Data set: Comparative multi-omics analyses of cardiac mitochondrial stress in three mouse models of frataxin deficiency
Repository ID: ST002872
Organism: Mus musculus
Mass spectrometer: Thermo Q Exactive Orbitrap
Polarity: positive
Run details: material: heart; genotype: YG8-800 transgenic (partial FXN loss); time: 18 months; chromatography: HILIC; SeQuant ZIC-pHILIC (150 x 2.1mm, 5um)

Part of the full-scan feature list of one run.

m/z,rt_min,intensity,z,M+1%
160.133,13.25,8.2e6,-,-
204.122,13.25,7.8e6,-,-
148.060,13.25,6.9e6,1,5
130.050,13.25,5.9e6,1,4
229.154,13.25,4.8e6,-,-
118.086,13.25,3.8e6,1,5
90.055,13.25,1.4e6,1,2
348.069,13.25,1.4e6,1,9
104.107,13.25,1.4e6,-,-
133.073,13.25,1.3e6,-,-
146.117,13.25,6.7e5,-,-
212.042,13.25,6.3e5,-,-
114.066,13.31,2.2e6,-,-
90.055,13.31,5.1e5,-,-
364.064,13.33,1.5e6,1,10
258.110,13.33,5.2e5,1,9
584.088,13.42,6.2e5,1,19
243.026,13.42,4.9e5,1,7
225.015,13.42,4.7e5,1,6
278.063,13.44,9.3e5,1,6
261.036,13.44,8.3e5,1,7
133.080,13.46,9.9e5,-,-
508.002,13.48,1.8e7,1,12
189.159,13.48,5.0e6,1,10
570.998,13.48,1.0e6,1,24
525.029,13.48,8.6e5,1,11
165.051,13.48,7.1e5,1,8
194.084,13.48,6.3e5,-,-
212.095,13.50,1.6e7,1,7
171.149,13.50,1.1e6,-,-
114.091,13.50,1.0e6,-,-
357.249,13.54,3.0e6,1,18
247.093,13.54,2.9e6,1,11
83.060,13.54,2.3e6,-,-
179.128,13.54,1.0e6,2,21
529.985,13.56,6.3e5,1,12
422.035,13.62,1.3e6,1,11
744.081,13.62,8.3e5,1,27
405.009,13.62,7.2e5,1,10
83.060,13.65,2.3e6,-,-
147.076,13.69,1.6e6,-,-
130.050,13.69,5.7e5,-,-
136.062,13.71,7.5e6,1,5
130.050,13.86,5.0e5,-,-
404.025,13.88,5.3e5,1,10
613.158,13.90,6.2e6,1,25
191.139,13.90,3.0e6,1,9
83.060,13.90,1.9e6,-,-
171.149,13.96,9.3e5,-,-
635.140,13.96,5.9e5,-,-
161.128,14.16,5.7e5,-,-
189.134,14.23,6.1e5,1,7
147.076,14.31,2.9e6,-,-
114.066,14.31,1.9e6,-,-
130.050,14.31,9.1e5,-,-
126.022,14.31,8.3e5,-,-
171.149,14.34,9.6e5,-,-
161.128,14.36,2.7e6,1,8
368.040,14.58,9.3e5,1,8
444.031,14.64,1.1e6,1,11
246.181,14.86,8.7e6,1,12
171.149,14.91,9.3e5,-,-
83.060,14.99,1.6e6,-,-
104.070,15.01,1.4e6,-,-
215.016,15.01,9.7e5,1,6
236.998,15.01,5.2e5,1,7
171.149,15.04,9.8e5,-,-
132.077,15.19,4.4e6,-,-
118.086,15.30,2.1e6,-,-
171.149,15.30,9.9e5,-,-
132.077,15.32,7.1e6,-,-
147.113,15.36,2.4e7,1,7
130.086,15.36,5.1e6,1,6
358.200,15.36,1.2e6,1,13
128.070,15.38,5.0e5,1,5
424.101,15.38,4.5e5,1,16
171.149,15.47,9.4e5,-,-
171.149,15.67,9.7e5,-,-
83.060,15.76,1.3e6,-,-
130.097,15.78,7.5e5,1,5
127.098,15.78,5.1e5,-,-
175.119,15.80,2.9e7,1,6
197.101,15.82,5.6e5,1,6
171.149,15.89,9.8e5,-,-
171.113,15.89,8.7e5,-,-
127.098,15.89,7.7e5,-,-
118.086,15.98,2.2e6,-,-
114.091,15.98,9.9e5,-,-
112.087,15.98,6.3e5,-,-
132.077,16.00,2.5e6,-,-
114.091,16.09,1.0e6,-,-
132.077,16.32,1.3e7,1,4
130.159,16.32,8.2e5,-,-
114.091,16.34,1.0e6,-,-
171.149,16.34,9.4e5,-,-
104.070,16.38,8.5e5,-,-
118.086,16.45,1.9e6,-,-
171.113,16.45,8.5e5,-,-
114.066,16.47,9.7e5,-,-
147.076,16.47,6.5e5,1,5
162.112,16.47,5.8e5,-,-
171.149,16.79,8.9e5,-,-
114.091,16.81,9.7e5,-,-
130.159,16.85,8.2e5,-,-
171.149,17.05,8.5e5,-,-
118.086,17.10,2.0e6,-,-
112.087,17.14,5.0e5,-,-
104.070,17.17,5.5e5,-,-
130.159,17.21,8.3e5,-,-
128.953,17.79,8.5e5,-,-
186.034,17.86,5.6e5,-,-
227.060,17.86,4.9e5,-,-
165.051,18.04,9.9e5,1,4
206.077,18.04,4.8e5,1,5
163.133,18.09,5.9e5,-,-
181.028,18.09,4.5e5,1,8
247.093,18.11,1.1e6,1,11
124.087,18.18,8.4e5,1,7
132.077,18.43,1.9e6,1,4
147.076,18.43,5.7e5,1,5
371.315,18.45,9.5e5,-,-
144.982,18.50,7.9e5,-,-
158.154,18.57,1.1e6,-,-
163.133,18.57,7.8e5,1,9
171.149,18.57,6.1e5,-,-
123.055,18.68,1.1e6,-,-
124.087,18.74,1.5e7,1,7
197.001,18.74,3.0e6,1,5
155.974,18.74,2.6e6,1,4
123.079,18.74,6.3e5,1,14
196.004,18.74,6.1e5,-,-
173.985,18.74,5.7e5,-,-
181.028,18.74,5.4e5,1,7
199.001,18.81,1.9e6,-,-
140.002,18.81,8.3e5,1,4
200.996,18.81,7.4e5,-,-
154.977,18.81,5.7e5,-,-
98.071,18.83,2.1e6,1,5
101.071,18.83,1.8e6,1,4
103.050,18.83,1.0e6,-,-
99.055,18.83,1.0e6,-,-
102.066,18.83,9.9e5,-,-
87.055,18.83,9.1e5,-,-
157.975,18.83,9.1e5,1,4
75.055,18.83,7.9e5,-,-
100.050,18.83,5.1e5,-,-
111.055,18.83,4.9e5,-,-
85.076,18.85,5.5e5,-,-
136.062,18.87,8.6e6,1,6
102.055,18.87,8.0e5,-,-
123.055,18.89,1.2e6,-,-
74.060,18.95,9.3e5,-,-
83.060,18.95,7.7e5,-,-
133.061,18.95,7.6e5,-,-
115.050,18.95,6.1e5,-,-
130.050,18.95,5.7e5,-,-
147.076,18.95,5.6e5,-,-
117.066,18.97,2.8e6,1,4
113.071,18.97,2.4e6,1,5
114.066,18.97,2.1e6,1,4
140.082,18.97,1.8e6,1,7
156.077,18.97,1.5e6,1,7
126.066,18.97,1.4e6,1,5
137.082,18.97,1.1e6,-,-
129.066,18.97,9.6e5,1,6
144.077,18.97,9.2e5,1,6
142.061,18.97,9.2e5,-,-
130.061,18.97,8.5e5,-,-
128.082,18.97,8.4e5,1,5
138.066,18.97,8.2e5,-,-
131.081,18.97,8.0e5,-,-
152.082,18.97,7.4e5,-,-
122.071,18.97,7.1e5,1,7
116.082,18.97,7.1e5,-,-
141.066,18.97,7.0e5,-,-
112.087,18.97,6.5e5,-,-
125.071,18.97,6.5e5,-,-
153.077,18.97,6.4e5,-,-
155.093,18.97,6.4e5,-,-
170.092,18.97,6.3e5,-,-
141.077,18.97,6.0e5,-,-
114.055,18.97,5.9e5,-,-
143.081,18.97,5.7e5,1,8
145.061,18.97,5.5e5,-,-
159.076,18.97,5.3e5,-,-
168.077,18.97,5.1e5,-,-
172.071,18.97,4.9e5,-,-
127.050,18.97,4.8e5,-,-
158.092,18.97,4.8e5,-,-
127.086,18.97,4.4e5,-,-
167.093,18.97,4.4e5,-,-
119.081,18.97,4.3e5,-,-
160.071,18.97,4.3e5,-,-
73.076,19.08,7.6e5,-,-
127.061,19.08,4.8e5,-,-
132.077,19.12,1.4e6,-,-
212.095,19.12,1.4e6,-,-
171.149,19.12,6.0e5,-,-
186.034,19.14,1.9e6,1,6
162.034,19.14,8.6e5,-,-
114.091,19.16,2.0e6,1,7
163.133,19.16,7.6e5,-,-
125.090,19.16,6.3e5,-,-
